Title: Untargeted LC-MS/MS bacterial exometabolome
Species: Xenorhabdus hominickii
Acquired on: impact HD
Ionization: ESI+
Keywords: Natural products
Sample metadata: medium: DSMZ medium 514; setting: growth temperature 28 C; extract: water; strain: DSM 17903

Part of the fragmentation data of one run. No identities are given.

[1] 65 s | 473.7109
Mass: 187.0796 288.1369 155.0505 244.1075 171.0443 189.0602 127.0496 145.0264 70.0133 318.1122 188.0829 129.0648 86.0503 416.1805 143.0461 229.0916 286.1254 226.0982 159.0444 86.0148 312.1076 284.1120
RelativeIntensity: 100 21 20 18 17 15 15 15 13 11 10 10 9 9 8 8 7 7 7 6 6 6

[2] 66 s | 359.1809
Mass: 189.0591 86.0128 143.0828 86.0493 120.0409 190.0620 132.0286 163.0435 104.9909 144.0873 87.0171
RelativeIntensity: 100 33 31 16 8 8 6 4 4 2 2

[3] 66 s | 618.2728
Mass: 540.0019 189.0589 477.9829 558.0122 475.9880 393.9592 455.9796 86.0498 317.0961 430.1868 415.9630 276.1010 413.9681 315.1154 331.9391 145.0257 258.1263 289.9254 412.1740 343.1468 402.1875 457.9807
RelativeIntensity: 100 87 40 36 26 18 18 18 17 17 15 11 11 9 9 9 9 8 8 8 8 8

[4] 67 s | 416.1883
Mass: 173.0254 129.0635 145.0253 186.0947 299.1568 86.0131 199.0452 127.0124 171.0453 414.1881 215.1125 295.1430 216.0750 198.0610 84.0337 155.0475 174.0267 127.0482 244.1034 226.0965 127.9958 143.0451
RelativeIntensity: 100 55 43 28 28 18 14 11 11 11 10 9 9 9 8 7 7 6 6 6 6 6

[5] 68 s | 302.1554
Mass: 132.0284 143.0828 86.0495 86.0133 159.0799 133.0325 132.0645 144.0854 116.0295 189.0595 145.0271 171.0824 114.0145 87.0519 87.0152
RelativeIntensity: 100 65 57 24 10 7 6 5 5 4 3 3 3 2 2

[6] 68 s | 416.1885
Mass: 173.0263 129.0641 145.0252 299.1553 186.0944 414.1914 215.1142 189.0591 86.0495 171.0445 187.0786 118.0460 84.0331 143.0470 244.0709 199.0433 86.0130 301.1383 127.0140 337.0919 226.0931 187.0429
RelativeIntensity: 100 67 57 37 36 24 15 12 12 11 10 10 9 9 9 9 9 8 8 8 8 7

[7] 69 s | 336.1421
Mass: 189.0588 120.0411 86.0129 190.0613 121.0453 103.0107 292.9661 136.0396 127.0492 173.0610 131.0111 171.0452 98.9323 150.0293
RelativeIntensity: 100 62 36 9 6 5 3 3 3 3 3 2 2 2

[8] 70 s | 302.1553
Mass: 132.0285 143.0829 86.0495 86.0132 144.0871 133.0316 132.0650 159.0803 116.0301 87.0532 145.0257 189.0571 114.0133 171.0826 72.0295 67.9979
RelativeIntensity: 100 74 53 24 8 7 5 5 4 4 3 2 2 2 2 2

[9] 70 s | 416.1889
Mass: 173.0254 145.0264 129.0649 299.1528 186.0963 414.1890 215.1133 86.0129 189.0588 216.0748 171.0478 143.0466 155.0489 175.0791 127.0123 201.0616 127.0492 84.0326 317.1654 198.0589 199.0453 174.0312
RelativeIntensity: 100 51 44 31 28 21 20 11 10 9 9 9 8 8 8 7 7 7 7 7 7 6

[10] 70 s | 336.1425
Mass: 189.0589 120.0415 86.0131 190.0625 121.0452 103.0108
RelativeIntensity: 100 58 28 10 5 3

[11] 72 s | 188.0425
Mass: 118.0250 143.0375 115.0133 144.0447 146.0254 142.0300 117.0185 91.0081 170.0306 119.0279 147.0284 116.0180 86.0132 155.0276 145.0505 141.0208 92.0118 138.9835 128.0116 171.0333
RelativeIntensity: 100 92 36 34 31 29 23 19 13 13 7 6 5 5 3 3 3 2 2 2

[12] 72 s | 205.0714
Mass: 118.0251 146.0254 143.0377 144.0453 132.0436 142.0293 115.0137 130.0277 170.0294 159.0591 188.0421 117.0183 147.0289 91.0089 119.0283 145.0492 160.0441 155.0267 116.0176 133.0476 131.0331
RelativeIntensity: 100 92 51 46 31 23 21 19 19 16 15 14 8 8 7 5 5 4 3 3 3

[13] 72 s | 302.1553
Mass: 132.0282 143.0829 86.0495 86.0132 132.0642 159.0805 144.0858 145.0254 133.0311 116.0305 114.0138 87.0525 127.0135
RelativeIntensity: 100 75 58 22 9 8 7 6 5 4 3 2 2

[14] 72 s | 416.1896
Mass: 173.0255 129.0648 145.0260 299.1535 186.0942 414.1871 86.0131 215.1122 171.0462 295.1370 155.0463 199.0448 143.0453 146.0267 189.0592 127.0489 244.0690 337.0934 127.0121 272.1401 244.1090 216.0743
RelativeIntensity: 100 60 45 30 28 22 21 16 14 14 11 11 11 10 9 9 9 8 8 8 8 7

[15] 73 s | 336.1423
Mass: 189.0591 120.0412 86.0125 190.0618 121.0442 103.0112 136.0399 114.0149 188.0404 150.0292 171.0464 87.0156 233.1087
RelativeIntensity: 100 59 40 10 6 5 4 3 2 2 2 2 2

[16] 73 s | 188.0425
Mass: 118.0249 143.0377 115.0135 144.0447 146.0252 142.0300 91.0084 117.0184 170.0294 119.0283 116.0179 86.0131 145.0490 103.0112 147.0282 67.9981 132.0450 155.0277 138.9894 140.0138
RelativeIntensity: 100 83 41 36 31 31 20 18 10 8 6 4 3 3 3 3 3 2 2 2

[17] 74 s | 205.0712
Mass: 146.0254 118.0250 143.0375 144.0456 132.0437 142.0293 130.0274 115.0141 170.0296 188.0426 159.0591 117.0180 147.0283 119.0282 91.0084 160.0435 145.0490 155.0270 133.0472 116.0171 131.0325 171.0321
RelativeIntensity: 100 97 50 40 32 23 20 20 18 16 16 15 9 8 7 4 4 4 3 3 2 2

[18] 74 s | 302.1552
Mass: 132.0284 143.0826 86.0494 86.0129 132.0649 144.0863 159.0797 133.0316 145.0264 87.0536 116.0306 114.0142 171.0810 127.9989 83.9961
RelativeIntensity: 100 69 53 21 10 7 6 5 4 3 3 3 2 2 2

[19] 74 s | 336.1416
Mass: 189.0593 120.0415 86.0131 190.0604 121.0453 110.0315 114.0144 103.0117 173.0606 188.0461 136.0401 143.0475
RelativeIntensity: 100 57 34 9 5 3 3 3 2 2 2 2

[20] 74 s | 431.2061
Mass: 318.1153 171.0462 86.0129 143.0464 205.0565 86.0494 145.0270 319.1187 143.0829 173.0249 431.2070 159.0438 188.0420 187.0419 148.0263 147.0428 227.1151 262.0868 102.0105 198.0607 149.0265 189.0575
RelativeIntensity: 100 40 32 29 20 14 13 13 12 11 9 8 7 7 7 7 7 7 5 5 5 5

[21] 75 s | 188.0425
Mass: 118.0252 143.0374 115.0133 146.0251 144.0442 91.0085 142.0301 117.0177 119.0298 116.0191 170.0293 155.0299 138.9870 147.0288 86.0132 103.0111 145.0486
RelativeIntensity: 100 82 39 37 36 23 22 19 10 8 7 4 4 3 3 3 2

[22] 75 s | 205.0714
Mass: 118.0252 146.0255 143.0375 144.0453 132.0433 142.0297 115.0135 130.0276 170.0291 159.0592 117.0182 188.0426 91.0088 147.0293 119.0288 160.0446 116.0175 145.0497 155.0268 131.0332 133.0467
RelativeIntensity: 100 94 52 48 33 24 23 20 20 17 15 13 8 8 7 4 4 4 4 3 3

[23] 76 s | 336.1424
Mass: 189.0592 120.0415 86.0129 190.0635 121.0445 103.0119 114.0133
RelativeIntensity: 100 56 36 7 6 4 2

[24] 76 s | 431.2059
Mass: 318.1152 171.0459 86.0129 143.0467 205.0562 86.0493 143.0833 319.1178 173.0246 148.0264 431.2072 145.0258 187.0428 262.0839 127.0117 189.0577 199.1177 300.1035 188.0424 147.0409 130.0110 159.0438
RelativeIntensity: 100 37 30 28 21 18 14 14 12 11 11 8 7 7 6 6 5 5 5 5 4 4

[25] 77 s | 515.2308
Mass: 189.0586 86.0144 188.0426 155.0485 272.1401 190.0648 286.1248 132.0288 205.0742 513.2258 412.1796 129.0653 116.0307 229.0947 268.1126 506.2308 398.1564 227.0792 284.1048 127.0490 187.0805 226.0964
RelativeIntensity: 100 17 14 13 10 8 8 8 7 6 5 5 5 5 5 5 5 5 5 4 4 4

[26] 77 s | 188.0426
Mass: 118.0253 143.0380 115.0137 146.0252 144.0450 142.0297 91.0081 117.0185 116.0190 170.0296 119.0291 86.0129 92.0112 138.9868 147.0310 145.0482 120.9743 155.0277
RelativeIntensity: 100 78 40 28 27 21 18 15 9 9 9 6 3 3 3 3 3 2

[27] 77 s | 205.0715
Mass: 118.0251 146.0256 143.0377 144.0460 132.0438 142.0303 115.0141 130.0277 170.0291 159.0592 117.0189 188.0426 147.0288 119.0285 91.0087 145.0493 160.0435 133.0469 116.0170 155.0259 131.0340 171.0340
RelativeIntensity: 100 93 51 44 31 29 22 20 20 18 16 13 8 7 7 5 3 3 3 2 2 2

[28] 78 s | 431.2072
Mass: 318.1147 171.0461 143.0465 86.0134 205.0568 319.1182 86.0496 143.0826 173.0253 145.0257 148.0263 431.2098 262.0809 189.0598 300.1044 199.1174 187.0446 227.1159 102.0122 159.0432 147.0443 198.0620
RelativeIntensity: 100 32 26 24 20 16 13 12 10 9 9 8 6 5 5 5 5 5 5 5 4 4

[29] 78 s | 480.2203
Mass: 173.0264 299.1541 129.0642 189.0589 279.1158 414.1893 101.0276 129.0278 171.0468 186.0965 145.0259 301.0951 132.0270 418.2261 216.0738 471.2065 244.0704 372.1395 155.0474 187.0438 120.0403 175.0800
RelativeIntensity: 100 95 94 77 73 53 51 45 40 38 37 31 30 25 24 24 24 23 23 21 20 20

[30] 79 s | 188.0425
Mass: 118.0247 143.0377 115.0137 146.0251 142.0296 144.0444 91.0084 117.0168 86.0126 116.0198 119.0273 170.0301 67.9984 128.0122 145.0473 138.9872 102.9622 188.0422 86.0496
RelativeIntensity: 100 76 38 37 27 25 18 16 10 9 9 6 5 4 4 4 3 2 2

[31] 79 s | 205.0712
Mass: 118.0253 146.0254 143.0378 144.0454 132.0436 115.0136 142.0296 130.0273 170.0296 117.0182 159.0590 188.0427 91.0083 119.0285 147.0289 136.9932 160.0443 145.0499 118.9800 133.0471 131.0312 155.0265
RelativeIntensity: 100 96 54 50 32 27 25 20 19 16 14 14 10 9 8 6 6 4 4 4 3 3

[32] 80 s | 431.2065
Mass: 318.1151 171.0460 86.0128 143.0461 205.0557 319.1173 86.0492 143.0830 173.0253 148.0276 145.0266 227.1153 431.2062 187.0428 102.0118 262.0844 199.1195 147.0417 198.0597 300.1046 159.0431 189.0590
RelativeIntensity: 100 31 29 25 19 14 14 12 9 9 9 8 8 6 5 5 5 5 5 5 5 4

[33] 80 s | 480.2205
Mass: 299.1556 129.0645 173.0255 101.0276 129.0274 244.0719 186.0961 189.0594 145.0260 279.1159 414.1907 171.0452 199.0452 418.2204 300.1589 301.1014 471.2188 216.0727 326.1351 475.2457 396.1704 132.0287
RelativeIntensity: 100 89 79 78 76 76 64 62 62 56 52 48 41 38 35 34 31 31 27 27 26 25

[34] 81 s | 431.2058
Mass: 318.1151 171.0459 86.0133 143.0466 205.0570 143.0834 86.0495 145.0264 319.1181 187.0420 173.0255 431.2060 141.0293 148.0264 189.0605 227.1163 159.0435 199.1169 244.0708 329.1837 147.0412 114.0137
RelativeIntensity: 100 42 35 32 22 15 15 10 10 9 8 7 7 6 6 5 5 5 5 5 5 4

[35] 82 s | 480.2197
Mass: 129.0652 299.1545 173.0262 414.1913 101.0276 129.0280 186.0937 244.0700 155.0455 145.0281 171.0465 372.1406 418.2193 244.1076 344.1412 127.0491 358.1174 301.0995 295.1368 471.2106 475.2480 189.0585
RelativeIntensity: 100 67 60 53 47 41 35 35 25 23 23 23 22 22 22 22 21 21 20 20 19 19

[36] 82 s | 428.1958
Mass: 318.1151 171.0453 329.1802 159.0437 205.0559 86.0130 187.0441 143.0466 141.0305 199.1177 278.1310 312.1527 227.1163 86.0499 102.0105 319.1152 300.1002 255.1243 142.0149 175.0886 127.0481 244.0733
RelativeIntensity: 100 20 13 12 12 11 9 9 9 8 6 5 5 5 4 4 4 4 4 4 3 3

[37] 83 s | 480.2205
Mass: 299.1541 129.0645 173.0251 101.0273 129.0274 186.0953 414.1912 244.0724 145.0269 189.0575 155.0489 279.1127 171.0461 418.2174 300.1570 344.1415 317.1676 301.0987 295.1370 127.0122 242.0942 290.1205
RelativeIntensity: 100 87 79 64 59 55 44 42 34 32 29 24 24 23 23 23 21 20 19 19 19 18

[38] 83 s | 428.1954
Mass: 318.1145 171.0460 159.0438 329.1810 205.0555 86.0134 187.0431 278.1308 141.0296 143.0459 227.1157 102.0112 199.1164 86.0494 155.0486 312.1506 189.0592 148.0252 255.1215 169.0286 227.0821 319.1167
RelativeIntensity: 100 18 14 13 12 12 11 10 9 8 7 6 6 5 4 4 4 4 4 4 4 4

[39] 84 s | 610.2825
Mass: 286.1224 189.0592 610.2841 127.0482 155.0495 325.1380 268.1097 456.2034 422.1986 553.2581 86.0141 250.0966 287.1256 457.2002 171.0481 70.0132 297.1404 190.0651 116.0295 132.0294 211.0800 143.0851
RelativeIntensity: 100 98 75 64 60 29 26 23 20 19 14 13 10 9 9 9 9 8 8 8 7 7

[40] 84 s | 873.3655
Mass: 685.2775 873.3653 667.2717 189.0575 501.2260 686.2839 855.3617 598.2458 558.2459 541.2205 687.2958 370.1651 499.2121 313.1367 668.2759 481.1968 394.1646 431.1960 542.2273 502.2264 381.1628 279.1108
RelativeIntensity: 100 96 32 30 27 26 25 23 20 18 18 18 17 15 14 12 12 12 12 11 11 10

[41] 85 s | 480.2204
Mass: 129.0648 299.1571 173.0251 244.0702 129.0281 101.0277 414.1892 145.0260 189.0591 186.0948 344.1429 418.2195 300.1576 301.0997 279.1158 471.2166 171.0456 198.0581 175.0758 370.2003 199.0452 475.2450
RelativeIntensity: 100 86 63 51 49 47 40 34 33 31 28 27 27 27 24 23 21 19 19 19 18 17

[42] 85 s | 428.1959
Mass: 318.1149 171.0461 159.0437 329.1796 205.0574 187.0429 86.0135 102.0113 141.0307 199.1174 143.0465 255.1258 148.0268 319.1186 227.1148 278.1326 127.0492 300.1034 155.0492 189.0586 312.1512 175.0874
RelativeIntensity: 100 25 16 14 13 11 11 8 7 7 7 6 5 5 5 5 5 5 4 4 4 4

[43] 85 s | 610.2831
Mass: 286.1231 155.0486 189.0584 610.2830 127.0479 553.2584 422.1947 325.1364 456.2025 268.1112 287.1256 554.2621 171.0458 70.0138 211.0797 358.1255 86.0125 116.0305 128.0501 129.0624 608.2545 250.0991
RelativeIntensity: 100 100 95 84 58 31 31 28 27 17 13 12 11 11 9 8 8 7 7 7 7 7

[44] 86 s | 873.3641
Mass: 873.3626 685.2837 667.2689 501.2281 541.2272 686.2803 558.2533 598.2435 313.1394 189.0605 502.2287 430.1829 855.3628 412.1777 499.2089 687.2841 370.1660 481.1993 649.2549 657.2828 381.1671 871.3811
RelativeIntensity: 100 95 42 39 30 27 23 19 18 18 16 14 14 14 13 12 12 12 11 10 9 9

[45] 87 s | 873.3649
Mass: 873.3638 685.2802 667.2729 686.2836 501.2290 558.2482 598.2461 541.2253 189.0583 187.0414 313.1362 430.1859 687.2919 855.3503 657.2808 668.2722 649.2648 355.1517 394.1659 580.2350 856.3668 315.1201
RelativeIntensity: 100 70 36 33 26 21 21 19 15 15 13 13 12 12 12 11 11 11 11 10 9 9

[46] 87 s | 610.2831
Mass: 189.0595 286.1224 610.2839 127.0483 155.0483 456.2054 422.1952 268.1108 325.1359 287.1227 190.0615 553.2596 279.1107 171.0463 343.1495 250.1000 156.0502 438.1921 132.0280 188.0461 501.2288 592.2698
RelativeIntensity: 100 91 76 64 56 27 23 21 19 18 14 13 9 9 9 7 7 7 6 6 6 6

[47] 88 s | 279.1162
Mass: 120.0412 132.0281 136.0393 98.9314 116.9459 103.0114 86.0135 134.9589 152.9736 121.0445 116.0303 91.0088 119.0099 194.9898 137.0432
RelativeIntensity: 100 30 21 18 12 9 8 8 7 7 6 4 3 3 2

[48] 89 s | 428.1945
Mass: 318.1153 171.0459 159.0446 86.0134 205.0571 329.1805 141.0302 143.0465 187.0436 227.1154 278.1314 199.1172 319.1160 102.0122 312.1521 175.0906 169.0322 127.0482 189.0568 148.0273 155.0500 142.0141
RelativeIntensity: 100 25 15 15 11 10 9 9 8 7 7 6 6 5 4 4 4 3 3 3 3 3

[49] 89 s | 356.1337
Mass: 189.0592 116.0303 86.0135 143.0822 86.0495 167.0498 83.9971 195.0493 70.0131 102.0119 120.0423 244.1096 132.0287 227.0786 129.0269 213.0620 173.0609 190.0629 130.0154 129.0662 117.0347 163.0448
RelativeIntensity: 100 39 31 25 18 15 13 11 11 10 7 6 6 5 5 4 4 3 3 3 3 3

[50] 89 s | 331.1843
Mass: 149.0255 129.0638 104.9908 150.0299 72.0301 175.0797 194.9715 157.0651 116.0295 127.0469 83.9971 212.9867 130.0705 84.0328 98.9316 186.0947 70.0141 110.0273 134.9598 105.9965
RelativeIntensity: 100 42 28 12 9 9 6 5 4 3 3 3 3 3 2 2 2 2 2 2

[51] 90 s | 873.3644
Mass: 873.3655 685.2843 667.2701 501.2243 686.2822 558.2505 598.2457 502.2319 855.3569 189.0594 541.2244 687.3041 499.2095 668.2646 370.1621 313.1370 394.1607 649.2539 295.1234 669.2791 657.2839 187.0442
RelativeIntensity: 100 78 47 30 22 22 21 18 18 17 14 14 13 12 11 11 11 9 9 9 9 8

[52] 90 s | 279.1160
Mass: 120.0414 132.0278 136.0397 98.9311 116.9460 134.9601 121.0443 103.0109 86.0134 152.9731 116.0300 91.0094 194.9921 137.0420 119.0091 148.9896 158.9635
RelativeIntensity: 100 34 23 22 15 12 11 11 7 7 6 4 3 3 2 2 2

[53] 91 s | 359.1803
Mass: 189.0591 86.0133 143.0827 86.0494 190.0623 163.0426 104.9910 116.0312 132.0274 83.9976 120.0442 159.0811 127.0489 167.0509 70.0148 171.0807 130.0109 147.0403 129.0639
RelativeIntensity: 100 35 29 15 9 9 8 7 5 4 3 3 3 2 2 2 2 2 2

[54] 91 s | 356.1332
Mass: 189.0591 116.0303 143.0829 86.0133 102.0113 167.0504 83.9967 86.0494 195.0482 70.0137 129.0279 132.0296 213.0622 244.1114 227.0804 104.9921 120.0415 181.0688 209.0667 163.0414 241.0621 147.0429
RelativeIntensity: 100 56 39 27 23 22 22 21 15 13 8 8 7 6 5 5 5 5 4 4 4 4

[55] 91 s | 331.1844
Mass: 149.0259 129.0643 104.9900 72.0306 150.0287 175.0791 157.0656 70.0144 130.0674 194.9758 176.9600 173.0610 116.0307 212.9839 210.9476 186.0933 83.9967
RelativeIntensity: 100 28 25 17 12 11 5 4 3 3 3 3 3 3 3 2 2

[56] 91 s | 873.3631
Mass: 873.3648 685.2840 501.2240 558.2519 686.2830 598.2464 667.2672 370.1605 668.2716 189.0597 657.2830 394.1658 499.2105 187.0432 431.2044 355.1500 295.1240 687.2999 523.2120 855.3567 430.1830 283.1253
RelativeIntensity: 100 82 34 29 26 22 21 18 17 16 15 14 14 13 12 12 12 12 11 11 11 10

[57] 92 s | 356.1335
Mass: 189.0592 116.0300 83.9966 86.0130 167.0500 143.0834 102.0123 195.0494 86.0498 70.0146 213.0622 227.0801 132.0281 129.0281 244.1056 136.0407 130.0122 84.0337 117.0356 183.0831 129.0650 104.9918
RelativeIntensity: 100 96 41 35 32 26 23 23 18 17 16 13 11 9 7 6 6 5 5 4 4 4

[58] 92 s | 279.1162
Mass: 120.0413 98.9317 132.0282 136.0393 134.9601 116.9449 152.9725 121.0438 119.0099 86.0130 103.0120 116.0309 194.9880 91.0094 176.9774 212.9867 133.0299 148.9884 93.0230 118.0279 105.0267 84.0337
RelativeIntensity: 100 33 32 31 22 20 11 11 9 9 9 5 5 5 4 3 3 3 3 2 2 2

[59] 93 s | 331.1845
Mass: 149.0255 129.0649 104.9909 72.0302 150.0297 175.0783 157.0654 116.0307 116.9456 84.0341 194.9732 130.0672 105.9936 141.0658 86.0133 186.0963 176.9594 173.0630 143.0456
RelativeIntensity: 100 35 23 15 9 8 7 5 4 3 3 3 3 3 3 2 2 2 2

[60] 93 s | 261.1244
Mass: 98.9313 134.9601 116.9461 152.9744 83.9966 86.0494 136.9935 200.9898 132.0656 130.0106 194.9912 176.9760 198.0865 182.9805 120.9412 170.0278 132.9181 158.9680 118.9832 200.9616 176.9473 185.9632
RelativeIntensity: 100 87 82 79 26 23 21 15 10 10 10 9 8 8 7 6 5 5 5 5 5 5

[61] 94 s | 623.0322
Mass: 623.0324 540.0029 477.9839 558.0154 475.9883 393.9616 455.9815 413.9674 541.0057 415.9638 331.9395 351.9464 127.0487 155.0486 457.9783 559.0182 289.9258 478.9841 329.9434
RelativeIntensity: 100 74 31 27 17 12 12 11 10 9 8 7 7 6 4 4 4 4 4

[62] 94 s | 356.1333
Mass: 116.0307 189.0588 83.9967 167.0508 86.0132 195.0498 102.0119 70.0136 213.0625 143.0828 227.0773 86.0489 244.1056 129.0293 144.0672 241.0618 132.0272 147.0434 168.0526 117.0331 130.0125 182.0726
RelativeIntensity: 100 44 34 34 26 23 21 17 14 14 13 9 6 6 6 5 5 4 4 3 3 3

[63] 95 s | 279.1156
Mass: 120.0414 98.9313 116.9462 132.0280 136.0399 134.9596 152.9745 86.0135 121.0435 176.9757 103.0099 148.9888 91.0090 194.9883 116.0294 133.0294 212.9873 105.0252 117.0274 119.0098 138.0477
RelativeIntensity: 100 56 31 31 31 22 19 13 9 8 8 8 7 5 4 3 3 2 2 2 2
